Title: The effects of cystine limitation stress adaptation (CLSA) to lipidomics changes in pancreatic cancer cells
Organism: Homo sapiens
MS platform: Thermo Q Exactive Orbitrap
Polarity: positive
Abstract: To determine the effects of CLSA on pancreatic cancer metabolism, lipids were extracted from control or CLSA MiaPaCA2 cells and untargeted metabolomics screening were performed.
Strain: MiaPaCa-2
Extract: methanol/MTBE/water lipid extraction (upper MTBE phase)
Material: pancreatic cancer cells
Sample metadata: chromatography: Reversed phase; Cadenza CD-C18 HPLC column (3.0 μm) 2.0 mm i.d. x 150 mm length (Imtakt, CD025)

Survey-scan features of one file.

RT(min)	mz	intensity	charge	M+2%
10.16	168.1749	3.6e5	-	-
10.16	361.2782	3.4e5	-	-
10.16	381.2315	3.4e5	-	-
10.16	188.2285	3.3e5	-	-
10.21	390.2852	3.5e6	-	-
10.21	356.2433	1.3e6	-	-
10.21	142.1228	7.3e5	-	-
10.21	230.2116	6.6e5	-	-
10.21	334.2589	6.1e5	-	-
10.21	462.3425	4.2e5	-	-
10.24	371.3998	4.1e6	1	-
10.24	343.3685	2.0e6	1	-
10.24	468.3454	2.0e6	1	-
10.24	357.3842	1.6e6	-	-
10.24	171.1017	7.8e5	-	-
10.24	154.1591	4.1e5	-	-
10.24	199.1808	4.0e5	-	-
10.24	223.0967	3.6e5	-	-
10.24	262.2014	3.5e5	-	-
10.28	144.1748	5.9e6	-	-
10.28	156.1385	1.2e6	-	-
10.28	235.1693	4.2e5	-	-
10.28	199.1888	4.2e5	-	-
10.28	248.1859	3.9e5	-	-
10.28	486.3068	3.6e5	-	-
10.31	276.1443	7.4e5	-	-
10.31	384.2747	5.9e5	-	-
10.31	516.3537	3.9e5	-	-
10.35	508.3497	1.5e6	1	-
10.35	328.3212	1.2e6	-	-
10.35	494.3335	9.8e5	-	-
10.35	449.2943	8.7e5	-	-
10.35	197.2014	5.0e5	-	-
10.35	442.3168	4.4e5	-	-
10.35	375.2940	3.6e5	-	-
10.40	424.2553	1.0e6	-	-
10.40	490.2650	3.5e5	-	-
10.43	372.2382	1.0e6	-	-
10.43	466.3018	9.1e5	-	-
10.43	430.3166	8.7e5	-	-
10.43	420.3322	8.1e5	-	-
10.43	294.1549	4.1e5	-	-
10.47	392.2645	2.5e6	-	-
10.47	397.4156	2.1e6	1	-
10.47	369.3841	1.1e6	-	-
10.47	474.3066	9.5e5	-	-
10.47	383.3997	8.0e5	-	-
10.47	314.2327	7.7e5	-	-
10.47	226.2167	7.3e5	-	-
10.47	472.3276	4.8e5	-	-
10.47	258.1338	4.2e5	-	-
10.47	504.2806	3.6e5	-	-
10.47	416.2282	3.3e5	-	-
10.50	462.3065	4.9e6	-	-
10.50	411.4312	3.7e6	1	-
10.50	448.2908	3.3e6	-	-
10.50	434.2752	2.9e6	-	-
10.50	390.2488	2.9e6	-	-
10.50	376.2696	2.6e6	1	-
10.50	350.2538	2.4e6	-	-
10.50	476.3223	2.4e6	-	-
10.50	492.3172	2.0e6	-	-
10.50	464.3229	2.0e6	1	-
10.50	436.2911	1.3e6	-	-
10.50	400.2696	1.3e6	-	-
10.50	460.3272	1.2e6	-	-
10.50	405.2682	1.1e6	-	-
10.50	522.3279	1.1e6	-	-
10.50	506.3331	1.1e6	-	-
10.50	490.3016	9.1e5	-	-
10.50	434.2389	8.5e5	-	-
10.50	490.3384	8.4e5	-	-
10.50	370.2591	7.6e5	-	-
10.50	550.3591	7.6e5	-	-
10.50	388.2333	7.4e5	-	-
10.50	488.3226	7.2e5	-	-
10.50	478.3381	6.8e5	-	-
10.50	594.3852	6.3e5	-	-
10.50	534.3642	6.2e5	-	-
10.50	521.3517	6.0e5	-	-
10.50	506.2966	5.6e5	-	-
10.50	578.3900	5.4e5	-	-
10.50	394.2803	5.1e5	-	-
10.50	606.3853	4.8e5	-	-
10.50	342.2641	4.5e5	-	-
10.50	580.3693	3.9e5	-	-
10.50	622.3800	3.9e5	-	-
10.50	406.3168	3.7e5	-	-
10.50	546.3281	3.5e5	-	-
10.55	406.2802	4.6e6	-	-
10.55	420.2962	2.2e6	-	-
10.55	478.3015	1.6e6	1	-
10.55	494.2965	1.4e6	-	-
10.55	464.2862	1.3e6	1	-
10.55	406.2436	1.2e6	-	-
10.55	322.2225	1.1e6	-	-
10.55	266.1599	1.0e6	-	-
10.55	480.3177	1.0e6	-	-
10.55	432.2596	1.0e6	-	-
10.55	450.3070	9.7e5	1	-
10.55	508.3124	9.4e5	-	-
10.55	518.3332	8.5e5	-	-
10.55	452.2858	8.4e5	-	-
10.55	548.3435	8.4e5	-	-
10.55	448.2548	7.8e5	-	-
10.55	562.3594	6.4e5	-	-
10.55	564.3383	6.1e5	-	-
10.55	520.3126	6.0e5	-	-
10.55	610.3801	5.0e5	-	-
10.55	422.3117	4.3e5	-	-
10.55	378.2853	4.2e5	-	-
10.55	590.3900	3.9e5	-	-
10.55	546.3642	3.8e5	-	-
10.55	459.2208	3.4e5	-	-
10.55	532.3121	3.4e5	-	-
10.55	530.3327	3.3e5	-	-
10.60	376.2331	3.5e6	1	-
10.60	436.2545	1.9e6	-	-
10.60	452.2494	1.8e6	-	-
10.60	536.3436	1.7e6	-	-
10.60	450.2701	1.3e6	-	-
10.60	413.1786	1.3e6	-	-
10.60	369.1523	9.7e5	-	-
10.60	283.1155	9.0e5	-	-
10.60	394.2440	8.9e5	-	-
10.60	213.2327	8.5e5	-	-
10.60	510.2914	8.5e5	-	-
10.60	504.3173	8.5e5	-	-
10.60	341.1574	8.0e5	-	-
10.60	404.2283	7.4e5	-	-
10.60	566.3540	7.2e5	-	-
10.60	397.1833	7.2e5	-	-
10.60	552.3383	6.7e5	-	-
10.60	415.1942	6.0e5	-	-
10.60	471.2205	5.9e5	-	-
10.60	420.2231	5.6e5	-	-
10.60	464.2495	5.1e5	-	-
10.60	536.3078	4.8e5	-	-
10.60	385.1837	4.7e5	-	-
10.60	510.3280	4.7e5	-	-
10.60	449.2493	4.6e5	-	-
10.60	496.3119	4.5e5	-	-
10.60	524.3073	4.4e5	-	-
10.60	406.2074	4.4e5	-	-
10.60	338.2175	4.3e5	-	-
10.60	401.1785	3.9e5	-	-
10.60	323.1469	3.8e5	-	-
10.60	441.2099	3.8e5	-	-
10.60	564.3745	3.7e5	-	-
10.60	292.1391	3.7e5	-	-
10.60	366.2124	3.6e5	-	-
10.60	426.2338	3.6e5	-	-
10.60	400.2333	3.4e5	-	-
10.60	455.2254	3.4e5	-	-
10.66	468.4416	2.5e6	1	-
10.66	339.1417	1.0e6	-	-
10.66	364.1966	1.0e6	-	-
10.66	476.2860	9.9e5	-	-
10.66	357.1522	9.8e5	-	-
10.66	466.2653	9.5e5	-	-
10.66	295.1154	8.0e5	-	-
10.66	269.0995	7.7e5	-	-
10.66	352.1967	7.5e5	-	-
10.66	324.2017	7.4e5	-	-
10.66	454.2652	7.2e5	-	-
10.66	410.2388	7.2e5	-	-
10.66	523.3615	6.5e5	-	-
10.66	327.1416	6.1e5	-	-
10.66	383.1682	5.8e5	-	-
10.66	482.2600	5.6e5	-	-
10.66	480.2809	5.5e5	-	-
10.66	592.3696	5.3e5	-	-
10.66	457.2048	5.3e5	-	-
10.66	308.1706	5.1e5	-	-
10.66	487.2156	5.1e5	-	-
10.66	306.1548	5.1e5	-	-
10.66	538.3229	5.1e5	-	-
10.66	331.1866	5.1e5	-	-
10.66	375.2125	4.9e5	-	-
10.66	409.2273	4.9e5	-	-
10.66	353.1573	4.8e5	-	-
10.66	508.2757	4.2e5	-	-
10.66	399.1995	3.9e5	-	-
10.66	195.1858	3.6e5	-	-
10.71	401.3416	2.1e6	-	-
10.71	396.2233	6.8e5	-	-
10.71	316.2848	4.2e5	-	-
10.71	169.1701	3.9e5	-	-
10.71	582.3488	3.5e5	-	-
10.71	522.2913	3.4e5	-	-
10.71	608.3645	3.3e5	-	-
10.76	434.3119	7.1e5	-	-
10.76	424.2910	5.0e5	-	-
10.76	273.1697	5.0e5	-	-
10.76	538.3588	4.6e5	-	-
10.76	568.3329	3.8e5	-	-
10.76	564.3020	3.6e5	-	-
10.76	519.3363	3.6e5	-	-
10.76	220.1181	3.6e5	-	-
10.76	289.1841	3.3e5	-	-
